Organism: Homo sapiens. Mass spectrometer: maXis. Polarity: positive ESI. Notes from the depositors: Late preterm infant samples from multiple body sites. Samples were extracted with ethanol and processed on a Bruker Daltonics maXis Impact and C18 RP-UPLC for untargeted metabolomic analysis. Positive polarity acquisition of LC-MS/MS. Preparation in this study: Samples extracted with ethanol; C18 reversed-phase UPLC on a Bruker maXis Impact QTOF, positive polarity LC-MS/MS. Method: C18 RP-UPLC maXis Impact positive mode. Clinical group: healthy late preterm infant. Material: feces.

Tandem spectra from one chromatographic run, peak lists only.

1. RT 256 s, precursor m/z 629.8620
mass/charge|Abundance
145.052|100
133.088|70
89.062|42
177.115|32
124.083|21
102.070|17
144.079|10
146.096|10
99.046|9
155.102|9

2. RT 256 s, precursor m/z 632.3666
mass/charge|Abundance
145.051|100
133.088|73
89.062|42
177.114|31
124.083|25
102.070|21
155.102|12
146.096|12
80.057|10
99.046|9

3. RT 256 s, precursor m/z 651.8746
mass/charge|Abundance
145.052|100
133.088|53
89.062|30
177.114|30
337.108|20
144.079|17
166.093|13
233.105|10
221.142|10
188.105|7

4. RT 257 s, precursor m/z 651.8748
mass/charge|Abundance
145.051|100
133.088|60
89.062|37
177.114|28
337.108|26
144.079|14
124.083|12
102.070|11
233.105|9
166.092|9

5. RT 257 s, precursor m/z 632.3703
mass/charge|Abundance
145.051|100
133.088|81
89.062|45
177.115|30
124.083|28
102.070|23
146.096|14
155.102|13
80.057|11
99.046|10

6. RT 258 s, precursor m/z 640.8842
mass/charge|Abundance
145.052|100
133.088|63
89.062|39
177.114|34
221.141|9
124.083|9
155.102|9
144.080|9
102.070|8
87.046|8

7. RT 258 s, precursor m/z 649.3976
mass/charge|Abundance
145.051|100
337.109|73
133.088|68
89.062|41
177.114|37
144.079|16
124.082|14
102.070|12
338.112|12
221.140|11

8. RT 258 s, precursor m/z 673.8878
mass/charge|Abundance
145.051|100
133.088|53
177.114|32
89.062|28
144.079|19
166.092|15
233.104|11
221.141|10
188.105|8
189.079|7

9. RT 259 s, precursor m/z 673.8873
mass/charge|Abundance
145.051|100
133.088|57
89.062|36
177.114|29
144.079|13
166.092|12
233.104|11
124.082|11
221.140|9
99.046|8

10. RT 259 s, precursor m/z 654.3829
mass/charge|Abundance
145.051|100
337.108|72
133.088|70
89.061|41
177.114|30
124.083|25
102.069|24
338.111|21
204.089|13
146.096|13

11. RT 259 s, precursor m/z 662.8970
mass/charge|Abundance
145.051|100
133.088|65
89.062|36
177.114|34
124.082|11
144.079|11
233.105|10
102.070|8
99.046|8
155.101|8

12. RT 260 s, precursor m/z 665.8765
mass/charge|Abundance
145.051|100
133.087|69
89.062|46
177.113|37
233.104|12
221.141|12
102.070|11
189.077|10
144.079|9
99.046|9

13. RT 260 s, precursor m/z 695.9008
mass/charge|Abundance
145.051|100
133.087|58
89.062|38
177.114|33
144.079|13
166.092|11
233.104|10
221.141|10
124.083|9
188.106|7

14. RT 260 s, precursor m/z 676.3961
mass/charge|Abundance
145.051|100
133.088|88
89.062|48
177.114|34
124.083|29
365.140|23
102.069|21
146.097|12
80.056|11
155.101|11

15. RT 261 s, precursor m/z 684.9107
mass/charge|Abundance
145.051|100
133.087|70
89.062|42
177.114|37
233.104|11
221.141|10
124.083|9
99.046|9
189.078|8
146.095|8

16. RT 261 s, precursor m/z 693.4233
mass/charge|Abundance
145.051|100
133.088|65
89.062|34
177.115|32
144.080|17
102.070|12
166.092|12
124.082|10
221.141|10
233.104|10

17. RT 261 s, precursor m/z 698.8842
mass/charge|Abundance
145.051|100
133.088|71
698.882|56
89.062|40
177.114|34
102.070|15
124.082|13
146.096|13
144.079|12
155.102|11

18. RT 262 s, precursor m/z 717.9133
mass/charge|Abundance
145.051|100
133.088|61
89.062|35
177.114|34
144.079|12
233.104|11
166.092|10
221.140|10
124.082|8
155.101|8

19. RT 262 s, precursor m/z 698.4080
mass/charge|Abundance
145.051|100
133.088|91
89.062|56
177.114|39
124.083|26
102.069|16
146.096|14
155.101|14
80.057|12
221.138|8

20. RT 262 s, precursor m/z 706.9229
mass/charge|Abundance
145.051|100
133.088|62
177.113|36
89.062|32
233.104|14
144.080|13
221.142|11
124.082|11
155.101|10
365.138|9

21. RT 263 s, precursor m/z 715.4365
mass/charge|Abundance
145.051|100
133.087|80
89.062|45
177.114|39
144.079|19
166.092|13
221.141|12
233.105|12
146.096|10
189.079|9

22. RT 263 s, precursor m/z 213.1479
mass/charge|Abundance
105.036|100
149.061|49
95.050|12
77.041|10
106.040|8
107.087|6
150.065|5
91.056|4
135.118|4
93.072|3

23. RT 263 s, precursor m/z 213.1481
mass/charge|Abundance
105.035|100
149.061|40
95.051|14
77.041|9
106.039|8
107.087|6
150.065|5
135.117|5
99.047|3
93.072|3

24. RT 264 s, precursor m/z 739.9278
mass/charge|Abundance
145.051|100
133.087|71
177.114|39
89.062|37
144.079|15
166.092|13
383.111|12
102.069|12
233.104|10
124.083|9

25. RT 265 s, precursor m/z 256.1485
mass/charge|Abundance
162.114|100
85.031|95
131.087|50
144.103|46
105.072|39
117.072|27
93.073|24
91.056|23
79.057|23
119.087|22

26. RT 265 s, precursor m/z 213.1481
mass/charge|Abundance
105.035|100
149.061|45
95.051|12
106.039|10
77.041|8
150.064|7
107.087|6
135.119|6
133.103|4
119.087|4

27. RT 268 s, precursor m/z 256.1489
mass/charge|Abundance
105.035|100
163.077|49
215.024|22
197.014|13
162.113|7
144.105|7
179.003|7
106.038|5
164.080|5
85.030|5

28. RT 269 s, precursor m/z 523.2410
mass/charge|Abundance
425.272|100
523.240|36
426.275|34
443.282|31
444.287|11
169.050|5
427.280|4
127.039|3
145.050|3
133.089|3

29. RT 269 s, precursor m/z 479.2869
mass/charge|Abundance
163.076|100
479.289|58
283.244|57
253.196|38
145.102|33
381.316|32
159.118|28
147.118|28
133.102|25
157.103|23

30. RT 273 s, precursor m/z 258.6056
mass/charge|Abundance
105.035|100
215.024|47
163.077|35
197.013|31
179.003|15
106.039|8
160.992|7
164.081|5
216.028|5
95.050|3

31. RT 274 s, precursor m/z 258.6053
mass/charge|Abundance
105.035|100
215.024|43
163.077|35
197.014|26
179.003|15
106.038|9
95.051|6
160.993|6
164.081|4
216.029|4

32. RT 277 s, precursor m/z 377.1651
mass/charge|Abundance
258.103|100
215.024|65
295.088|45
197.013|36
313.098|26
105.035|22
179.003|21
197.085|20
206.090|11
209.071|11

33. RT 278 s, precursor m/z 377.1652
mass/charge|Abundance
258.103|100
215.024|73
295.088|54
197.014|43
313.098|30
105.035|26
179.003|25
197.085|23
206.090|14
209.070|12

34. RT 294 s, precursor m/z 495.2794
mass/charge|Abundance
261.110|100
253.196|45
351.163|43
351.306|32
133.102|31
255.211|19
159.118|17
145.102|17
464.284|16
235.133|15

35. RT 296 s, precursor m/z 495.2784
mass/charge|Abundance
261.110|100
253.195|38
351.162|37
133.102|28
351.307|28
157.102|22
159.117|20
437.179|20
175.114|19
145.101|18

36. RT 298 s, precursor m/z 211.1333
mass/charge|Abundance
105.035|100
149.060|39
95.050|10
106.039|6
77.040|4
150.065|3
91.055|2
79.055|1
107.088|1

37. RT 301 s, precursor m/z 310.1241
mass/charge|Abundance
166.957|100
116.017|24
118.033|18
100.023|12
71.015|9
184.967|8
168.953|4
167.960|4
86.991|2
205.122|1

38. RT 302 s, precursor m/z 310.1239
mass/charge|Abundance
166.956|100
116.017|37
118.033|21
71.015|13
100.022|12
184.968|8
86.991|4
168.952|4
167.960|4
117.020|1

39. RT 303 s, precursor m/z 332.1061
mass/charge|Abundance
149.060|100
105.034|32
140.014|14
150.062|13
177.030|10
91.055|2
332.104|2
121.103|2
195.038|2
159.118|2

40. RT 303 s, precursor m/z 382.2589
mass/charge|Abundance
85.030|100
232.118|47
233.079|41
382.261|24
144.102|24
161.133|22
163.149|18
121.101|17
145.100|15
145.050|14

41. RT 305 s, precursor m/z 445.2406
mass/charge|Abundance
445.241|100
149.060|65
275.109|40
333.095|18
163.075|11
233.078|10
105.035|9
150.062|6
387.233|6
159.065|6

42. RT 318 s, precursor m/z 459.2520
mass/charge|Abundance
162.112|100
400.179|15
163.115|10
298.147|9
149.059|8
401.179|6
233.077|5
316.157|4
271.151|4
457.314|4

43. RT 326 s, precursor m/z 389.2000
mass/charge|Abundance
154.003|100
140.005|92
237.063|77
163.007|76
219.053|73
321.122|64
210.064|53
265.058|52
306.995|48
208.996|42

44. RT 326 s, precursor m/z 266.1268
mass/charge|Abundance
219.053|100
237.063|88
201.042|32
149.048|29
114.007|25
167.059|22
126.970|22
144.981|22
208.996|21
146.996|19

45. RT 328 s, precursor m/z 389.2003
mass/charge|Abundance
95.086|100
386.289|83
109.101|73
387.290|70
165.163|41
183.173|34
144.101|30
81.071|27
123.116|25
96.089|18

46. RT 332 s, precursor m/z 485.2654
mass/charge|Abundance
162.112|100
413.304|18
426.193|13
163.115|10
324.162|5
414.307|4
427.200|3
471.303|3
197.081|3
342.171|3

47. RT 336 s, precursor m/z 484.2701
mass/charge|Abundance
484.269|100
85.029|25
189.162|24
162.111|18
394.292|16
144.101|16
105.069|14
274.108|14
119.086|13
133.098|10

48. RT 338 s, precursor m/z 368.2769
mass/charge|Abundance
85.029|100
368.277|92
144.102|23
189.163|10
81.071|9
95.086|8
147.116|8
109.101|7
133.102|7
123.116|7

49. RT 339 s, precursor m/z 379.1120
mass/charge|Abundance
379.112|100
377.226|13
109.100|11
124.109|11
121.100|8
136.052|8
105.033|7
95.086|7
157.096|7
195.116|7

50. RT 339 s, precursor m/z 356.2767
mass/charge|Abundance
85.029|100
356.277|66
297.204|19
144.101|14
147.042|11
105.034|9
121.029|6
149.059|5
191.071|4
163.074|4

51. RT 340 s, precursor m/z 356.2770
mass/charge|Abundance
85.029|100
356.278|52
297.203|19
144.101|17
149.058|11
97.101|9
147.043|8
105.033|8
163.074|7
191.068|6

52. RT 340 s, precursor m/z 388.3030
mass/charge|Abundance
85.029|100
388.303|88
144.101|22
145.049|15
311.219|12
95.084|11
105.034|11
163.075|10
149.021|8
209.188|8

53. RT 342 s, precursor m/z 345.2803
mass/charge|Abundance
85.029|100
285.204|18
144.101|16
345.280|12
183.173|6
86.032|5
105.033|4
163.074|4
149.058|3
286.208|3

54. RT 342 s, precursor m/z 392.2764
mass/charge|Abundance
85.029|100
392.276|85
144.100|34
93.071|23
133.099|22
95.086|21
119.085|18
147.115|14
135.116|12
131.084|12

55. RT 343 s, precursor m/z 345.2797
mass/charge|Abundance
85.029|100
144.101|14
285.204|14
345.280|9
183.174|6
86.032|5
105.033|5
163.074|4
286.207|3
149.058|3

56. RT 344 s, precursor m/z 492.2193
mass/charge|Abundance
149.059|100
163.074|83
277.066|38
105.033|37
149.022|34
233.077|32
381.092|24
129.051|17
375.140|11
150.062|10

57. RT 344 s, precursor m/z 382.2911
mass/charge|Abundance
382.291|100
85.029|67
144.101|23
109.101|19
123.116|18
255.157|15
203.176|11
69.071|11
147.116|10
135.115|10

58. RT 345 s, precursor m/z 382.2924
mass/charge|Abundance
382.291|100
85.029|75
144.101|30
109.101|28
123.116|22
69.071|11
255.156|9
153.125|8
147.114|7
241.142|7

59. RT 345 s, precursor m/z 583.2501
mass/charge|Abundance
583.250|100
297.121|22
566.224|19
568.226|17
285.122|12
510.222|11
567.226|10
337.102|10
495.199|10
299.135|7

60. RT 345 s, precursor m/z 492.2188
mass/charge|Abundance
163.074|100
149.023|57
277.065|42
149.059|38
375.140|37
105.034|35
129.052|22
164.078|14
233.076|13
381.091|12
